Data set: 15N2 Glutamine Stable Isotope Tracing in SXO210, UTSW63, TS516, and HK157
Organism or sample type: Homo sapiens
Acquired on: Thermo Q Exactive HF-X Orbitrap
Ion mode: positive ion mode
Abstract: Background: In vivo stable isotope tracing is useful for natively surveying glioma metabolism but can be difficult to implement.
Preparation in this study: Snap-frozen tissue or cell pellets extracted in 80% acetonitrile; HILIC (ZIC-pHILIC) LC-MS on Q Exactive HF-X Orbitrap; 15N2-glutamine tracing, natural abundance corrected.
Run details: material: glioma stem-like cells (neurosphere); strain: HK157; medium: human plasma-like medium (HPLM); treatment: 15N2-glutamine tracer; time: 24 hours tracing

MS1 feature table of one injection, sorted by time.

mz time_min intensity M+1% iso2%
464.141 14.14 2.0e5 - -
275.977 14.14 2.0e5 - -
311.944 14.14 1.2e5 19 -
72.081 14.14 4.7e4 - -
222.087 14.14 4.2e4 - -
276.977 14.14 3.0e4 - -
439.839 14.14 2.9e4 - -
574.760 14.14 2.0e4 - -
109.101 14.16 3.7e4 - -
314.145 14.16 3.5e4 - -
260.906 14.16 3.1e4 - -
372.070 14.16 3.0e4 - -
178.986 14.16 2.9e4 - -
511.856 14.16 2.8e4 - -
356.891 14.16 2.7e4 - -
367.910 14.18 9.0e4 - -
74.097 14.18 7.7e4 - -
180.044 14.18 5.4e4 - -
536.858 14.18 4.0e4 - -
122.088 14.18 3.1e4 - -
115.094 14.18 3.0e4 - -
222.054 14.18 2.8e4 - -
628.379 14.18 2.4e4 - -
237.992 14.20 4.0e4 - -
209.012 14.20 3.0e4 - -
108.044 14.20 2.6e4 - -
112.075 14.20 2.3e4 - -
123.079 14.20 2.2e4 - -
381.078 14.20 2.1e4 - -
144.023 14.22 1.9e5 - -
264.010 14.22 1.3e5 - -
369.120 14.22 1.0e5 30 -
365.104 14.22 5.4e4 - -
195.122 14.22 5.0e4 - -
223.080 14.22 4.1e4 - -
159.076 14.22 4.1e4 - -
97.076 14.22 3.3e4 - -
356.069 14.22 3.0e4 - -
296.101 14.22 3.0e4 - -
455.813 14.22 2.9e4 - -
432.886 14.22 2.8e4 - -
156.980 14.22 2.8e4 - -
137.071 14.22 2.2e4 - -
139.075 14.22 2.1e4 - -
139.061 14.22 2.0e4 - -
227.060 14.24 1.4e5 - -
180.086 14.24 5.6e4 - -
119.081 14.24 5.5e4 - -
810.740 14.24 4.0e4 - -
200.893 14.24 3.0e4 - -
552.832 14.26 4.8e4 - -
383.216 14.26 3.8e4 - -
186.039 14.26 3.7e4 - -
221.070 14.26 3.6e4 - -
336.943 14.26 3.6e4 - -
82.026 14.26 2.7e4 - -
138.066 14.26 2.3e4 - -
97.065 14.26 2.1e4 - -
167.048 14.26 2.0e4 - -
156.990 14.26 2.0e4 - -
410.920 14.26 2.0e4 - -
115.086 14.28 3.1e4 - -
180.903 14.28 2.7e4 - -
317.003 14.28 2.1e4 - -
122.106 14.30 6.4e4 - -
300.961 14.30 3.7e4 - -
186.081 14.30 3.1e4 - -
110.060 14.30 2.9e4 - -
118.065 14.30 2.9e4 - -
250.024 14.30 2.8e4 - -
456.811 14.30 2.5e4 - -
118.088 14.30 2.3e4 - -
371.100 14.32 2.2e5 - -
402.178 14.32 1.5e5 - -
224.838 14.32 7.5e4 - -
465.142 14.32 6.6e4 - -
124.039 14.32 6.2e4 - -
186.039 14.32 3.7e4 - -
164.091 14.32 3.4e4 - -
786.782 14.32 2.9e4 - -
214.983 14.32 2.8e4 - -
416.912 14.32 2.7e4 - -
300.940 14.32 2.6e4 - -
257.967 14.34 1.4e5 - -
239.026 14.34 9.8e4 - -
157.133 14.34 6.1e4 - -
72.044 14.34 4.0e4 - -
512.841 14.34 3.7e4 - -
93.021 14.34 3.6e4 - -
81.045 14.34 3.2e4 - -
419.314 14.34 3.0e4 - -
215.027 14.34 3.0e4 - -
159.112 14.34 2.8e4 - -
404.175 14.34 2.6e4 - -
118.110 14.34 2.5e4 - -
708.766 14.34 2.3e4 - -
300.860 14.34 2.3e4 - -
804.753 14.34 2.0e4 - -
265.007 14.36 4.7e4 - -
204.098 14.36 3.6e4 - -
674.761 14.36 3.1e4 - -
318.933 14.36 3.0e4 - -
112.075 14.36 2.7e4 - -
122.073 14.36 2.6e4 - -
275.923 14.36 2.3e4 - -
143.106 14.36 2.2e4 - -
139.988 14.36 2.0e4 - -
122.084 14.37 7.2e4 - -
293.933 14.37 6.9e4 - -
372.099 14.37 4.9e4 - -
118.068 14.37 4.4e4 - -
432.084 14.37 4.3e4 - -
120.065 14.37 3.2e4 - -
526.812 14.37 3.0e4 - -
395.943 14.37 2.1e4 - -
257.037 14.39 1.2e5 - -
454.876 14.39 3.3e4 - -
112.895 14.39 3.1e4 - -
336.943 14.39 2.8e4 - -
224.062 14.39 2.3e4 - -
177.086 14.39 2.3e4 - -
276.195 14.39 2.2e4 - -
453.870 14.39 2.1e4 - -
179.060 14.41 1.8e5 - -
223.063 14.41 1.7e5 - -
195.122 14.41 2.8e4 - -
168.945 14.41 2.3e4 - -
403.179 14.43 5.0e4 - -
145.007 14.43 4.3e4 - -
299.923 14.43 2.3e4 - -
300.861 14.43 2.2e4 - -
136.061 14.45 1.9e5 - -
221.016 14.45 1.1e5 - -
359.027 14.45 6.1e4 - -
220.966 14.45 5.1e4 - -
335.014 14.45 4.1e4 - -
268.131 14.45 3.4e4 - -
473.900 14.45 3.1e4 - -
158.921 14.45 2.6e4 - -
81.070 14.47 1.9e5 - -
203.060 14.47 1.1e5 - -
132.101 14.47 7.0e4 - -
199.038 14.47 6.6e4 - -
391.875 14.47 5.2e4 - -
373.097 14.47 4.8e4 - -
222.984 14.47 4.4e4 - -
394.946 14.47 3.7e4 - -
345.086 14.47 3.6e4 - -
373.954 14.47 3.4e4 - -
213.159 14.47 3.4e4 - -
149.044 14.47 3.3e4 - -
478.905 14.47 3.3e4 - -
185.987 14.47 3.1e4 - -
449.112 14.47 2.9e4 - -
171.132 14.47 2.9e4 - -
149.059 14.47 2.3e4 - -
118.065 14.47 2.3e4 - -
130.061 14.47 2.3e4 - -
351.936 14.49 1.9e5 - -
210.079 14.49 1.6e5 - -
353.954 14.49 1.0e5 - -
352.920 14.49 9.9e4 - -
163.018 14.49 9.8e4 - -
346.981 14.49 7.7e4 - -
248.034 14.49 7.7e4 - -
554.814 14.49 7.1e4 - -
570.787 14.49 6.3e4 - -
652.839 14.49 4.7e4 - -
558.788 14.49 4.5e4 - -
281.050 14.49 3.3e4 - -
313.113 14.49 3.3e4 - -
322.077 14.49 3.2e4 - -
160.096 14.49 2.8e4 - -
222.055 14.49 2.7e4 - -
120.023 14.49 2.6e4 - -
466.139 14.49 2.4e4 - -
134.081 14.49 2.1e4 - -
116.107 14.49 2.0e4 - -
190.071 14.51 3.8e4 - -
73.047 14.68 2.0e4 - -
149.044 14.74 1.5e5 - -
84.081 14.78 1.2e5 - -
149.044 14.80 1.9e5 - -
144.023 14.80 3.5e4 - -
120.023 14.82 2.1e4 - -
73.047 14.84 6.1e4 - -
122.081 14.92 1.9e5 - -
132.076 14.92 7.4e4 - -
124.087 14.95 2.2e5 - -
84.081 14.95 1.5e5 - -
123.079 14.95 4.3e4 - -
223.087 14.97 2.6e4 - -
357.072 15.13 2.7e4 - -
73.047 15.15 1.1e5 - -
225.077 15.15 2.0e4 - -
221.077 15.17 5.3e4 - -
210.133 15.17 2.5e4 - -
250.055 15.17 2.4e4 - -
91.057 15.19 2.2e4 - -
99.044 15.19 2.2e4 - -
